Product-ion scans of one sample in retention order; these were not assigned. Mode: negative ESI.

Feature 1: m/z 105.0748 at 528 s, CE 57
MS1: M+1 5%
{"peaks": [[105.0746, 100], [60.1269, 16], [61.5470, 15], [57.2833, 14]]}

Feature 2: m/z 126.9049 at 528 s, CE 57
{"peaks": [[126.9049, 100], [126.8771, 2], [126.9275, 2], [126.9370, 1]]}

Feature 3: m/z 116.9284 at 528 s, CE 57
{"peaks": [[116.9284, 100], [99.9258, 70]]}

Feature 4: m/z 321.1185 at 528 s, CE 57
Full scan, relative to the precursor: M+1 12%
{"peaks": [[149.0645, 100], [171.0463, 29], [105.0749, 25], [321.1175, 13], [131.0539, 11], [130.0476, 9], [278.8187, 5], [78.9590, 4]]}

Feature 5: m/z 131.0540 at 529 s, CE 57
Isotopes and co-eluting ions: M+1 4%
{"peaks": [[131.0545, 100], [126.8313, 21], [95.8618, 20]]}

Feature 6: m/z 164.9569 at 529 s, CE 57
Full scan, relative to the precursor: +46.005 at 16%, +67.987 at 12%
{"peaks": [[96.9696, 100], [78.9591, 85], [116.5376, 4], [56.1644, 4], [65.3156, 4]]}

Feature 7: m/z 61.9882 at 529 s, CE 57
{"peaks": [[61.9882, 100]]}

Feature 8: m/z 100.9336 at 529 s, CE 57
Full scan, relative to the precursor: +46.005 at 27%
{"peaks": [[100.9334, 100], [50.9364, 45], [84.1102, 40]]}

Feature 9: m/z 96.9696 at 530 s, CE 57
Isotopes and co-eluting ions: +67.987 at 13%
{"peaks": [[78.9590, 100], [96.9697, 12]]}

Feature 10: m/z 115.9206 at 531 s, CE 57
{"peaks": [[99.9259, 100], [115.9206, 100], [81.2545, 10], [83.9945, 10], [52.7732, 9], [53.5690, 9], [55.7565, 8]]}

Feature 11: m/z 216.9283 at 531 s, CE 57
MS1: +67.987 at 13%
{"peaks": [[78.9590, 100], [96.9695, 90], [198.9180, 13], [99.9258, 6], [116.9283, 6], [149.0644, 6], [199.8510, 5], [171.0462, 5]]}

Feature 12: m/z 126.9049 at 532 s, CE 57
{"peaks": [[126.9049, 100], [115.8418, 1], [93.0930, 1], [55.0031, 1]]}

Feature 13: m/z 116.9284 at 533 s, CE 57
{"peaks": [[116.9285, 100], [99.9258, 69]]}

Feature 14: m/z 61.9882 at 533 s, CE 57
{"peaks": [[61.9882, 100]]}

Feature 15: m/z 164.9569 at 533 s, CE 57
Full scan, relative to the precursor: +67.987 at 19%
{"peaks": [[96.9695, 100], [78.9590, 85]]}

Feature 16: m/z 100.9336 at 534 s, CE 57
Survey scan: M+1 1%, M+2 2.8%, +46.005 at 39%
{"peaks": [[100.9333, 100], [70.9564, 36]]}

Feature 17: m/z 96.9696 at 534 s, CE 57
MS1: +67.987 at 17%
{"peaks": [[78.9590, 100], [96.9696, 12]]}

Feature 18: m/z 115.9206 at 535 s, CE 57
{"peaks": [[99.9258, 100], [115.9207, 71], [59.9641, 8], [108.4279, 8], [74.6277, 8], [73.7823, 7]]}

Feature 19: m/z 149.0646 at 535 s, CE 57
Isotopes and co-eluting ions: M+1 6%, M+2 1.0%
{"peaks": [[105.0748, 100], [149.0645, 19], [130.0474, 18], [131.0540, 14]]}

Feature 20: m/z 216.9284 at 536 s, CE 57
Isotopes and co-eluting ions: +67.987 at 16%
{"peaks": [[78.9590, 100], [96.9696, 83], [198.9180, 12]]}

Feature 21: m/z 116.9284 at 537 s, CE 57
{"peaks": [[116.9284, 100], [99.9258, 74]]}

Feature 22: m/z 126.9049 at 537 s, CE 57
{"peaks": [[126.9049, 100], [88.2395, 1]]}

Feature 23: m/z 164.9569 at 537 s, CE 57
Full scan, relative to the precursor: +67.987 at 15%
{"peaks": [[96.9696, 100], [78.9590, 97]]}

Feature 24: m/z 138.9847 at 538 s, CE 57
{"peaks": [[94.9953, 100], [78.9588, 91], [58.0564, 76], [69.9812, 76]]}

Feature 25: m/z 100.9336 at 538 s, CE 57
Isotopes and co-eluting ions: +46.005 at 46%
{"peaks": [[100.9335, 100], [74.6428, 39], [86.7668, 35], [50.6425, 34], [66.7120, 32]]}

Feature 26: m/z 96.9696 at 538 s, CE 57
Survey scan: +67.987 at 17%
{"peaks": [[78.9590, 100], [96.9696, 12]]}

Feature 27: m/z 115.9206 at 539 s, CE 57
{"peaks": [[99.9258, 100], [115.9206, 96], [53.0539, 9], [50.0476, 9], [81.0167, 9]]}

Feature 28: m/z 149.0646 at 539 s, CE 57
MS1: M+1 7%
{"peaks": [[105.0747, 100], [149.0645, 31], [131.0538, 16], [130.0473, 15], [133.1007, 10]]}

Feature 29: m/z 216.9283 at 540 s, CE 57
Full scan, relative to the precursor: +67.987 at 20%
{"peaks": [[96.9696, 100], [78.9590, 97], [198.9183, 13], [116.9286, 5], [99.9260, 4], [199.8511, 4]]}

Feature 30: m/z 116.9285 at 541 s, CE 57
{"peaks": [[116.9284, 100], [99.9258, 71], [73.0294, 3]]}

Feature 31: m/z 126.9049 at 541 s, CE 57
{"peaks": [[126.9049, 100], [111.6888, 1], [84.4060, 1], [74.4827, 1]]}

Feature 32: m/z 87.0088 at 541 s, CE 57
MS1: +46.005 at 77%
{"peaks": [[87.0085, 100], [80.0388, 90]]}

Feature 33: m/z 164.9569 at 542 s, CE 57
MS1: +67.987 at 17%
{"peaks": [[96.9695, 100], [78.9590, 83], [93.5808, 4]]}

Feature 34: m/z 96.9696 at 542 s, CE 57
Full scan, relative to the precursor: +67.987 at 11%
{"peaks": [[78.9590, 100], [96.9696, 12]]}

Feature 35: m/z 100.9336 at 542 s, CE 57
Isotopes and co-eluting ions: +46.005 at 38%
{"peaks": [[100.9333, 100], [90.7060, 53], [87.6113, 51], [70.7530, 44], [56.8775, 43]]}

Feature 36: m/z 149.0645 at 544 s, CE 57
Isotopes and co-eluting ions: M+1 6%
{"peaks": [[105.0749, 100], [71.6047, 21], [115.9851, 19], [94.9985, 18], [67.3949, 17]]}

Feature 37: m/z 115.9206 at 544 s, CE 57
{"peaks": [[99.9256, 100], [115.9205, 89], [59.6131, 15], [98.1951, 13], [54.5516, 12]]}

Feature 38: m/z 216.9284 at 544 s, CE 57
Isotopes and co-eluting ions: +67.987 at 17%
{"peaks": [[78.9590, 100], [96.9696, 96], [198.9180, 15], [199.8508, 7], [116.9287, 6], [99.9256, 5]]}

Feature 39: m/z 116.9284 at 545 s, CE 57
{"peaks": [[116.9284, 100], [99.9258, 71], [73.0293, 3]]}

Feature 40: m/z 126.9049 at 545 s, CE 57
{"peaks": [[126.9049, 100], [118.4343, 2], [54.8760, 2], [58.9032, 1], [109.0314, 1], [69.2524, 1], [62.5137, 1], [62.1260, 1]]}

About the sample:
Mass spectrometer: Thermo Q Exactive HF hybrid Orbitrap
Run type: blank
Project: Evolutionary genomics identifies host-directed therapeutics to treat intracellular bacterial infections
